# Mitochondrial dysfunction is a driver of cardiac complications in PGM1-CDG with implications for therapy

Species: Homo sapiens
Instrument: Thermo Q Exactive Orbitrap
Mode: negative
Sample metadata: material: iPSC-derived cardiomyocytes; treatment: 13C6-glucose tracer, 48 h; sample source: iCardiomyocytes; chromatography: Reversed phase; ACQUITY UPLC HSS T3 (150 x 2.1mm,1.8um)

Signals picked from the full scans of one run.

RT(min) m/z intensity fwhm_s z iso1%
26.95 357.275 1.2e6 18 1 23
26.95 265.181 1.1e6 16 - -
26.95 301.205 7.0e5 14 - -
26.96 397.307 2.3e6 16 1 23
26.97 275.186 1.9e6 18 1 19
26.97 338.289 4.8e5 18 - -
26.98 716.533 8.5e5 10 1 44
27.00 128.108 2.3e6 2 - -
27.00 666.470 5.7e5 8 - -
27.01 594.413 8.1e5 11 1 33
27.01 636.460 7.4e5 8 - -
27.02 735.527 8.5e6 6 1 41
27.02 449.264 4.3e6 10 1 25
27.02 467.186 2.9e6 9 1 20
27.02 757.509 1.2e6 6 1 38
27.02 650.476 7.4e5 13 1 44
27.02 463.248 5.6e5 10 - -
27.03 677.486 1.3e6 9 - -
27.03 578.419 4.7e5 12 - -
27.03 403.237 4.5e5 12 - -
27.04 368.258 1.7e6 12 - -
27.05 369.239 2.8e6 14 1 22
27.05 258.207 1.5e6 2 - -
27.05 172.135 8.9e5 3 - -
27.05 367.244 6.0e5 10 - -
27.05 280.179 4.6e5 10 - -
27.06 309.218 4.0e6 14 - -
27.06 717.517 8.8e5 13 - -
27.06 678.489 4.8e5 7 - -
27.08 293.187 1.9e6 12 1 16
27.08 315.228 1.5e6 15 1 16
27.08 332.270 8.5e5 15 - -
27.08 414.305 8.5e5 22 - -
27.08 157.124 1.2e7 13 1 10
27.08 245.187 7.3e6 17 1 14
27.08 310.221 7.3e5 14 - -
27.08 663.470 6.0e5 9 - -
27.08 395.328 5.6e5 16 - -
27.09 295.202 5.4e6 14 1 18
27.09 305.208 2.0e6 17 1 15
27.09 648.460 4.8e5 13 - -
27.10 263.213 2.1e6 14 1 19
27.10 355.223 9.4e5 29 - -
27.11 169.087 9.3e5 14 - -
27.11 220.134 9.0e5 16 - -
27.11 285.218 7.4e5 30 - -
27.11 352.212 5.0e5 123 - -
27.12 75.009 2.0e6 3 - -
27.14 399.286 1.3e6 15 - -
27.14 367.272 1.1e6 8 - -
27.15 278.176 7.7e6 11 1 18
27.15 237.137 2.5e6 13 1 14
27.15 366.301 1.0e6 14 - -
27.15 168.103 6.3e5 25 - -
27.15 481.348 6.2e5 18 - -
27.16 252.197 1.2e6 16 - -
27.16 339.265 5.8e5 15 - -
27.18 212.202 7.6e5 9 - -
27.19 349.249 1.3e7 16 1 22
27.19 334.238 7.4e6 11 1 21
27.19 354.228 4.9e6 18 - -
27.19 480.345 2.2e6 17 - -
27.19 385.226 5.4e5 10 - -
27.20 408.309 2.5e6 11 1 24
27.20 386.327 8.1e5 11 - -
27.20 485.433 6.2e5 10 - -
27.20 422.294 6.1e5 11 - -
27.21 116.929 8.0e6 22 - -
27.21 653.621 1.5e6 7 1 45
27.22 435.287 3.0e6 9 1 24
27.22 447.135 1.5e6 9 1 18
27.22 355.231 1.0e6 17 - -
27.22 436.310 4.5e5 7 - -
27.23 281.195 3.4e6 18 1 7
27.23 386.254 1.7e6 34 - -
27.23 293.223 8.8e5 20 - -
27.24 251.153 2.6e6 13 1 14
27.24 169.124 1.1e6 21 - -
27.25 325.159 8.8e5 9 - -
27.26 316.212 1.2e6 15 - -
27.26 209.138 4.7e5 13 - -
27.27 323.186 1.5e6 12 1 20
27.27 227.213 9.5e5 9 - -
27.27 234.150 9.0e5 17 - -
27.28 329.244 3.7e6 11 1 18
27.28 271.211 8.6e5 18 - -
27.28 364.260 7.9e5 11 - -
27.30 666.616 1.5e6 9 1 44
27.30 426.322 6.8e5 15 - -
27.31 410.255 7.2e5 60 - -
27.31 375.278 3.5e6 17 1 20
27.31 252.161 2.0e6 22 - -
27.31 238.181 1.2e6 17 - -
27.31 213.197 6.8e5 11 - -
27.32 427.354 4.6e5 22 - -
27.33 331.231 8.0e5 18 - -
27.33 190.124 6.8e5 15 - -
27.34 267.208 6.1e5 12 - -
27.35 224.166 5.6e6 16 1 15
27.35 328.212 5.1e6 13 1 18
27.35 377.275 1.0e6 17 1 21
27.35 370.223 9.0e5 18 - -
27.35 595.507 4.7e5 9 - -
27.36 318.184 2.0e6 14 1 18
27.36 609.522 1.7e6 7 1 41
27.36 385.307 1.1e6 24 - -
27.36 510.364 7.5e5 14 - -
27.36 340.304 5.3e5 20 - -
27.38 283.110 5.2e5 7 - -
27.39 330.228 4.3e6 20 - -
27.40 270.207 5.6e6 18 - -
27.40 299.234 3.2e6 13 1 16
27.40 339.301 2.4e6 20 - -
27.40 396.323 7.9e5 11 - -
27.41 501.391 6.7e5 7 - -
27.41 461.360 5.7e5 6 - -
27.42 116.929 7.6e6 5 - -
27.42 312.179 3.6e6 9 1 14
27.42 513.392 3.6e6 9 1 30
27.42 126.129 2.9e6 11 - -
27.42 570.486 1.9e6 7 1 35
27.42 314.197 1.3e6 18 - -
27.42 499.376 7.9e5 9 1 28
27.42 226.181 7.6e5 36 - -
27.42 315.265 6.1e5 21 - -
27.42 389.302 6.1e5 11 - -
27.43 329.208 9.1e5 14 - -
27.43 494.397 5.1e5 9 - -
27.44 326.164 5.1e5 9 - -
27.45 566.455 4.8e5 21 - -
27.45 394.333 4.4e5 18 - -
27.46 509.361 2.4e6 14 - -
27.46 495.345 5.7e5 17 - -
27.47 131.944 2.4e6 280 - -
27.47 362.281 1.4e6 12 1 25
27.47 511.376 6.6e5 12 - -
27.47 298.221 5.7e5 20 - -
27.48 212.072 1.0e6 4 - -
27.49 328.249 1.9e6 17 - -
27.49 290.176 1.5e6 11 1 17
27.49 444.308 5.2e5 22 - -
27.54 420.323 4.6e5 14 - -
27.55 314.233 1.9e6 17 1 22
27.56 206.155 1.0e7 13 1 13
27.56 254.213 1.8e6 13 - -
27.57 193.124 2.9e6 14 1 13
27.57 348.217 1.2e6 12 1 24
27.58 337.286 2.7e6 15 1 23
27.58 277.144 1.5e6 33 1 18
27.58 313.249 1.2e6 11 - -
27.58 287.223 9.6e5 16 - -
27.60 381.275 8.5e6 10 1 24
27.60 297.218 3.4e6 21 - -
27.60 268.228 8.0e5 22 - -
27.61 292.192 1.9e6 10 1 17
27.61 508.377 8.6e5 9 1 34
27.61 362.244 6.0e5 10 - -
27.61 323.270 4.8e5 25 - -
27.61 248.202 4.5e5 32 - -
27.62 315.228 9.1e5 14 - -
27.62 293.187 6.0e5 18 - -
27.63 341.244 1.3e7 12 1 20
27.63 281.223 7.7e6 11 1 17
27.63 317.200 1.0e6 8 - -
27.64 327.228 1.0e6 15 - -
27.65 277.181 2.4e6 10 1 18
27.67 294.207 1.6e6 16 1 19
27.67 344.263 6.4e5 14 - -
27.67 242.213 4.4e5 12 - -
27.68 357.312 6.1e5 13 - -
27.68 256.192 4.6e5 20 - -
27.69 421.271 6.5e5 16 - -
27.70 316.249 1.7e6 14 1 20
27.70 437.339 1.5e6 25 1 29
27.70 321.254 1.1e6 13 1 23
27.70 271.191 4.7e5 10 - -
27.71 283.191 7.8e5 10 - -
27.71 345.239 4.8e5 18 - -
27.72 394.260 2.7e6 14 1 24
27.72 408.309 9.5e5 14 1 26
27.74 279.208 1.1e6 17 - -
27.74 609.522 4.8e5 13 - -
27.75 564.439 7.3e5 7 1 38
27.76 364.210 2.1e6 11 1 17
27.76 565.423 2.0e6 6 1 30
27.76 579.512 6.0e5 9 - -
27.78 312.218 1.7e7 16 1 17
27.78 338.233 6.2e6 12 1 21
27.78 279.244 1.3e6 14 - -
27.78 395.364 5.7e5 19 - -
27.78 337.249 2.2e6 14 1 21
27.79 192.139 7.3e6 14 1 12
27.79 73.030 2.6e6 190 - -
27.79 172.135 2.3e6 13 - -
27.79 268.155 5.2e5 18 - -
27.80 272.223 3.8e6 13 1 16
27.80 358.259 2.7e6 14 1 21
27.80 256.228 1.3e6 17 1 18
27.80 250.145 9.6e5 18 - -
27.80 243.197 5.2e5 9 - -
